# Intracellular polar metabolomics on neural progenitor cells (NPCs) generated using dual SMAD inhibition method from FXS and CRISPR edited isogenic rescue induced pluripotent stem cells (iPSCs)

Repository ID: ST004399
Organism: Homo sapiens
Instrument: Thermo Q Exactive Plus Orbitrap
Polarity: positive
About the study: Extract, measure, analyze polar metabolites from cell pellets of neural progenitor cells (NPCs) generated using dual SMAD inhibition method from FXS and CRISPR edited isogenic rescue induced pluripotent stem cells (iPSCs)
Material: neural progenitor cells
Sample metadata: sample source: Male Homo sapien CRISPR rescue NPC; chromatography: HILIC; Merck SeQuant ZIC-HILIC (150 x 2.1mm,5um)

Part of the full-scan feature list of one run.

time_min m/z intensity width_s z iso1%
8.40 197.092 1.4e5 16 - -
8.40 212.053 1.1e5 7 - -
8.40 180.087 8.2e4 16 - -
8.43 190.071 5.7e5 10 - -
8.43 246.181 4.6e5 13 - -
8.43 181.097 4.3e5 18 - -
8.43 183.113 3.8e5 21 - -
8.43 141.122 1.9e5 24 - -
8.43 352.055 1.8e5 16 - -
8.43 237.087 1.5e5 14 - -
8.43 118.082 1.4e5 11 - -
8.43 118.123 1.2e5 20 - -
8.43 136.087 1.1e5 11 - -
8.43 121.076 9.9e4 28 - -
8.43 124.041 9.8e4 9 - -
8.43 219.076 9.7e4 9 - -
8.43 72.045 9.6e4 14 - -
8.43 195.076 9.4e4 13 - -
8.43 190.097 9.0e4 17 - -
8.43 108.045 9.0e4 13 - -
8.43 185.128 8.9e4 11 - -
8.43 160.097 8.7e4 14 - -
8.43 143.118 7.8e4 7 - -
8.45 182.129 6.0e5 21 - -
8.45 112.051 3.7e5 21 - -
8.45 251.096 2.9e5 28 - -
8.45 199.108 2.0e5 30 - -
8.45 196.144 1.8e5 21 - -
8.45 155.118 1.5e5 23 - -
8.45 162.102 1.4e5 26 - -
8.45 76.021 1.3e5 13 - -
8.45 238.071 1.0e5 18 - -
8.45 290.171 9.9e4 13 - -
8.45 155.154 9.2e4 16 - -
8.45 117.066 9.0e4 10 - -
8.45 142.086 8.8e4 11 - -
8.45 169.133 8.3e4 11 - -
8.45 234.133 7.6e4 16 - -
8.47 143.154 1.2e5 24 - -
8.47 301.187 9.8e4 11 - -
8.50 538.250 1.7e5 9 - -
8.50 408.050 1.3e5 11 - -
8.50 428.275 1.1e5 23 - -
8.50 346.037 9.3e4 10 - -
8.50 348.043 9.1e4 11 - -
8.52 372.151 4.1e5 17 - -
8.52 162.022 4.0e5 9 - -
8.52 100.022 2.4e5 11 - -
8.52 163.006 2.2e5 10 - -
8.52 190.107 2.1e5 23 - -
8.52 276.155 2.1e5 13 - -
8.52 290.117 1.2e5 9 - -
8.52 416.373 1.1e5 17 - -
8.52 112.076 1.0e5 16 - -
8.55 386.068 4.6e5 11 - -
8.55 637.157 4.0e5 10 - -
8.55 290.080 3.0e5 14 - -
8.55 76.022 2.5e5 7 - -
8.55 316.190 2.2e5 31 - -
8.55 291.064 2.1e5 9 - -
8.55 77.022 2.0e5 11 - -
8.55 653.121 1.6e5 10 - -
8.55 541.160 1.6e5 14 - -
8.55 118.091 1.3e5 16 - -
8.55 134.027 1.1e5 9 - -
8.55 284.196 1.0e5 17 - -
8.55 181.044 1.0e5 7 - -
8.55 182.085 8.5e4 9 - -
8.57 615.174 5.7e5 11 1 30
8.57 519.178 5.4e5 11 1 17
8.57 142.032 2.5e5 11 - -
8.57 659.139 1.8e5 10 - -
8.57 170.081 9.2e4 11 - -
8.59 308.076 4.8e5 13 - -
8.59 264.101 4.6e5 13 - -
8.59 252.107 4.3e5 8 - -
8.59 302.134 4.2e5 11 - -
8.59 84.042 2.8e5 8 - -
8.59 266.123 2.5e5 10 - -
8.59 154.017 1.8e5 6 - -
8.59 182.165 1.4e5 20 - -
8.59 152.049 1.4e5 11 - -
8.59 136.022 1.3e5 18 - -
8.59 209.149 1.1e5 16 - -
8.62 245.113 5.6e5 13 - -
8.62 131.047 3.6e5 13 - -
8.62 333.177 3.2e5 8 - -
8.62 384.114 2.6e5 10 - -
8.62 183.080 2.5e5 8 - -
8.62 568.185 2.1e5 14 - -
8.62 198.079 2.1e5 13 - -
8.62 133.097 1.7e5 11 - -
8.62 148.117 1.5e5 8 - -
8.62 431.236 1.5e5 10 - -
8.62 218.113 1.2e5 20 - -
8.62 138.055 1.2e5 21 - -
8.62 141.066 1.1e5 16 - -
8.62 247.128 1.0e5 11 - -
8.62 124.041 9.9e4 6 - -
8.64 226.037 3.0e5 8 - -
8.64 391.193 2.8e5 7 - -
8.64 79.042 2.4e5 13 - -
8.64 220.081 2.4e5 10 - -
8.64 317.082 1.5e5 6 - -
8.64 91.055 1.4e5 13 - -
8.64 359.192 1.1e5 6 - -
8.66 223.165 2.4e5 60 - -
8.66 333.060 2.3e5 7 - -
8.66 184.181 2.3e5 64 - -
8.66 85.042 1.7e5 11 - -
8.69 179.154 6.5e5 20 - -
8.69 176.055 4.0e5 13 - -
8.69 491.156 2.8e5 10 - -
8.69 158.045 2.4e5 8 - -
8.69 227.034 2.4e5 11 - -
8.69 443.134 1.8e5 8 - -
8.71 505.083 2.5e5 20 - -
8.73 470.143 3.0e5 10 - -
8.76 378.124 2.0e5 13 - -
8.76 182.865 1.9e5 17 - -
8.78 264.054 5.8e5 26 - -
8.78 592.161 5.4e5 10 - -
8.78 166.026 3.6e5 16 - -
8.78 405.095 2.4e5 11 - -
8.78 71.073 1.4e5 14 - -
8.80 140.011 3.6e5 17 - -
8.80 162.076 3.4e5 11 - -
8.80 473.138 1.7e5 13 - -
8.80 91.784 1.7e5 13 - -
8.83 139.018 6.3e5 18 - -
8.83 265.079 2.0e5 16 - -
8.83 386.112 1.8e5 11 - -
8.85 227.223 4.6e5 21 - -
8.85 578.226 3.6e5 13 - -
8.85 116.034 3.4e5 10 - -
8.85 301.152 3.2e5 11 - -
8.85 294.579 2.3e5 9 - -
8.88 184.028 3.4e5 18 - -
8.88 429.104 2.8e5 11 - -
8.88 294.202 9.9e4 13 - -
8.90 487.072 3.5e5 20 - -
8.90 71.074 1.9e5 16 - -
8.90 150.077 1.5e5 11 - -
8.92 284.032 3.7e5 24 - -
8.92 449.087 3.0e5 18 - -
8.95 316.190 2.7e5 13 - -
8.95 336.140 2.4e5 10 - -
8.95 271.103 1.7e5 9 - -
8.95 91.029 1.6e5 17 - -
8.95 235.092 1.3e5 29 - -
8.95 161.165 7.8e4 40 - -
8.97 234.077 2.2e5 9 - -
8.97 264.191 2.0e5 11 - -
8.99 500.246 1.4e5 6 - -
8.99 100.022 1.3e5 14 - -
9.02 248.233 1.0e5 10 - -
9.04 292.102 4.0e5 13 - -
9.04 250.626 3.1e5 13 - -
9.04 351.096 1.7e5 11 - -
9.04 216.014 1.7e5 11 - -
9.04 173.092 1.1e5 21 - -
9.04 119.086 9.7e4 21 - -
9.07 184.099 3.2e5 9 - -
9.07 431.072 3.1e5 10 - -
9.07 395.108 3.0e5 9 - -
9.07 308.064 2.6e5 14 - -
9.07 290.020 2.6e5 11 - -
9.07 508.170 2.5e5 13 - -
9.07 791.154 1.6e5 14 - -
9.07 322.017 1.5e5 11 - -
9.07 653.146 1.4e5 11 - -
9.07 860.109 1.1e5 10 - -
9.07 180.138 9.1e4 51 - -
9.07 229.118 9.0e4 20 - -
9.09 230.150 1.8e5 10 - -
9.09 211.107 1.4e5 31 - -
9.09 325.153 1.2e5 13 - -
9.09 213.040 1.2e5 6 - -
9.09 283.122 1.2e5 26 - -
9.09 136.048 1.2e5 13 - -
9.09 161.128 9.4e4 46 - -
9.09 234.025 8.6e4 7 - -
9.09 470.144 6.3e4 13 - -
9.11 168.065 6.6e5 16 1 10
9.11 96.045 5.3e5 17 - -
9.11 422.035 3.5e5 11 - -
9.11 348.086 3.0e5 10 - -
9.11 115.063 2.3e5 13 - -
9.11 97.029 1.7e5 13 - -
9.11 418.005 7.7e4 10 - -
9.11 137.107 6.7e4 43 - -
9.14 282.118 3.3e5 13 - -
9.14 859.986 1.4e5 13 - -
9.14 498.219 1.2e5 10 - -
9.14 304.114 1.2e5 14 - -
9.14 625.115 9.6e4 14 - -
9.14 247.106 9.1e4 33 - -
9.16 324.059 6.5e5 10 1 13
9.16 630.071 3.6e5 16 1 23
9.16 615.154 2.8e5 10 - -
9.16 140.071 1.8e5 34 - -
9.16 274.092 1.6e5 9 - -
9.16 205.082 7.6e4 19 - -
9.16 136.076 7.3e4 11 - -
9.18 260.053 1.8e5 11 - -
9.18 252.053 1.5e5 7 - -
9.18 245.059 1.2e5 33 - -
9.18 131.082 8.4e4 31 - -
9.18 165.113 8.4e4 49 - -
9.18 376.053 6.7e4 7 - -
9.18 142.050 6.0e4 10 - -
9.18 258.109 5.2e4 7 - -
9.21 262.103 1.3e5 17 - -
9.21 176.962 9.7e4 10 - -
9.21 141.115 9.4e4 17 - -
9.21 197.092 7.0e4 49 - -
9.23 276.119 2.1e5 16 - -
9.23 156.042 1.7e5 37 - -
9.26 168.113 1.1e5 30 - -
9.26 143.039 6.8e4 34 - -
9.28 168.149 2.8e5 14 - -
9.28 194.129 2.6e5 60 - -
9.28 191.066 2.3e5 14 - -
9.28 236.139 2.0e5 24 - -
9.28 182.165 1.7e5 17 - -
9.28 159.149 1.7e5 40 - -
9.28 254.149 1.3e5 16 - -
9.28 148.087 1.2e5 20 - -
9.28 123.092 1.2e5 59 - -
9.28 143.118 1.1e5 24 - -
9.28 167.154 1.1e5 43 - -
9.28 204.134 9.9e4 17 - -
9.28 224.139 8.8e4 10 - -
9.28 190.097 8.6e4 14 - -
9.28 200.139 6.7e4 10 - -
9.28 185.128 6.7e4 24 - -
9.28 206.129 6.3e4 10 - -
9.28 227.186 6.0e4 13 - -
9.28 223.108 5.9e4 16 - -
9.30 139.087 4.9e5 21 - -
9.30 120.102 2.2e5 43 - -
9.30 107.061 2.2e5 20 - -
9.30 135.092 1.7e5 26 - -
9.30 98.072 1.6e5 34 - -
9.30 223.165 1.4e5 14 - -
9.30 261.126 1.2e5 21 - -
9.30 198.079 1.2e5 34 - -
9.30 118.091 1.1e5 37 - -
9.30 91.055 1.1e5 139 - -
9.30 167.118 1.0e5 59 - -
9.30 279.686 8.4e4 17 - -
9.30 156.150 7.6e4 20 - -
9.30 154.097 7.1e4 53 - -
9.30 210.112 6.2e4 19 - -
9.33 280.186 2.3e5 11 - -
9.33 330.072 1.9e5 13 - -
9.33 187.071 1.6e5 13 - -
9.33 241.985 1.5e5 10 - -
9.33 469.105 1.4e5 9 - -
9.33 144.113 1.3e5 14 - -
9.33 294.202 1.2e5 16 - -
9.33 212.212 1.1e5 56 - -
9.33 218.150 8.2e4 7 - -
9.33 347.167 7.6e4 10 - -
9.33 194.093 7.3e4 242 - -
9.33 188.139 7.3e4 10 - -
9.33 106.100 7.2e4 10 - -
9.33 231.181 5.9e4 16 - -
9.33 303.177 5.5e4 7 - -
9.33 255.154 5.1e4 7 - -
9.35 127.087 5.6e5 51 - -
9.35 146.165 1.7e5 10 - -
9.35 191.187 1.7e5 9 - -
9.35 385.058 1.4e5 10 - -
9.35 209.149 1.3e5 11 - -
9.35 251.166 1.3e5 19 - -
9.35 193.154 1.2e5 17 - -
9.35 150.077 1.2e5 17 - -
9.35 132.149 1.1e5 9 - -
9.35 166.134 1.1e5 30 - -
9.35 197.128 1.1e5 24 - -
9.35 119.118 1.0e5 30 - -
9.35 146.129 8.9e4 19 - -
9.35 180.113 8.7e4 30 - -
9.35 198.124 8.6e4 36 - -
9.35 269.162 7.5e4 17 - -
9.35 160.097 7.4e4 64 - -
9.35 118.090 7.1e4 41 - -
9.35 150.112 6.5e4 21 - -
9.35 235.155 6.1e4 10 - -
9.35 185.165 5.6e4 13 - -
9.37 114.103 4.7e5 14 - -
9.37 316.190 2.8e5 14 - -
9.37 247.166 2.0e5 116 - -
9.37 532.187 1.8e5 10 - -
9.37 142.097 1.7e5 10 - -
9.37 121.076 1.7e5 27 - -
9.37 264.191 1.5e5 14 - -
9.37 158.129 1.4e5 16 - -
9.37 89.108 1.2e5 13 - -
9.37 183.078 9.2e4 29 - -
9.37 184.144 8.5e4 11 - -
9.37 173.128 8.5e4 39 - -
9.37 196.144 8.2e4 20 - -
9.37 191.081 7.0e4 10 - -
9.37 222.112 6.3e4 23 - -
9.37 185.990 5.1e4 6 - -
9.40 343.012 5.6e5 10 - -
9.40 164.008 5.5e5 14 - -
9.40 466.020 2.7e5 9 - -
9.40 184.066 2.6e5 24 - -
9.40 325.092 1.9e5 10 - -
9.40 232.140 1.7e5 9 - -
9.40 364.994 1.3e5 9 - -
9.40 120.966 1.1e5 10 - -
9.42 220.003 5.5e5 14 - -
9.42 250.051 5.5e5 14 - -
9.42 162.112 4.4e5 10 - -
9.42 239.106 3.3e5 36 - -
9.42 424.064 2.9e5 9 - -
9.42 221.186 2.4e5 11 - -
9.42 305.027 2.1e5 11 - -
9.42 400.145 1.5e5 11 - -
9.42 205.022 1.1e5 13 - -
9.42 104.097 1.1e5 11 - -
9.42 204.123 9.6e4 27 - -
9.42 182.085 8.9e4 17 - -
9.42 114.078 8.2e4 31 - -
9.42 589.029 8.2e4 9 - -
9.42 353.114 6.9e4 7 - -
9.42 147.092 6.8e4 13 - -
9.42 184.051 5.6e4 10 - -
9.45 329.661 1.8e5 13 - -
9.45 118.082 1.1e5 30 - -
9.45 221.000 1.0e5 9 - -
9.45 192.113 1.0e5 59 - -
9.45 161.096 6.9e4 37 - -
9.45 218.129 5.6e4 19 - -
9.45 982.698 5.3e4 11 - -
9.47 209.059 1.5e5 14 - -
9.47 221.077 8.4e4 10 - -
9.47 82.014 7.4e4 29 - -
9.47 424.101 7.0e4 9 - -
9.47 277.061 5.9e4 24 - -
9.47 217.082 4.8e4 9 - -
9.49 545.987 9.7e4 13 - -
9.49 138.066 7.8e4 51 - -
9.49 116.127 5.7e4 14 - -
9.52 422.978 2.0e5 11 - -
9.52 104.118 1.3e5 7 - -
9.52 248.087 8.6e4 10 - -
9.52 142.032 6.8e4 11 - -
9.52 145.049 6.2e4 10 - -
9.52 156.102 5.3e4 9 - -
9.52 321.951 5.1e4 7 - -
9.54 299.970 2.8e5 21 - -
9.54 379.936 1.7e5 20 - -
9.54 502.944 1.3e5 11 - -
9.54 120.091 8.1e4 69 - -
9.54 311.090 5.3e4 19 - -
9.54 220.133 5.1e4 34 - -
9.54 140.011 4.5e4 7 - -
9.57 335.073 5.6e5 10 1 12
9.57 176.961 6.8e4 13 - -
9.57 192.032 4.9e4 7 - -
9.59 401.918 7.5e4 19 - -
9.59 519.869 6.6e4 10 - -
9.59 290.145 5.3e4 11 - -
9.61 459.902 1.5e5 14 - -
9.61 134.027 1.4e5 11 - -
9.61 267.064 1.1e5 13 - -
9.61 439.902 7.4e4 19 - -
9.61 91.095 5.3e4 33 - -
9.64 282.064 3.4e5 11 - -
9.64 209.128 5.1e4 16 - -
9.64 256.928 4.6e4 16 - -
9.66 262.139 8.5e4 20 - -
9.66 174.076 4.7e4 10 - -
9.68 319.072 3.5e5 10 - -
9.68 154.086 1.7e5 24 - -
9.68 160.043 1.5e5 13 - -
9.68 336.894 1.3e5 20 - -
9.68 462.066 8.3e4 19 - -
9.68 243.026 7.9e4 20 - -
9.68 270.108 6.3e4 41 - -
9.68 240.142 5.8e4 11 - -
9.68 190.097 5.6e4 11 - -
9.68 142.123 5.4e4 30 - -
9.71 176.118 3.8e5 30 - -
9.71 212.139 3.3e5 30 - -
9.71 416.860 1.2e5 16 - -
9.71 216.088 9.9e4 44 - -
9.71 118.083 7.2e4 10 - -
9.71 482.996 6.7e4 9 - -
9.71 175.086 5.2e4 40 - -
9.71 172.112 4.3e4 10 - -
9.71 156.138 4.3e4 7 - -
9.71 81.034 4.1e4 9 - -
9.73 73.077 1.6e5 9 - -
9.73 170.081 1.3e5 34 - -
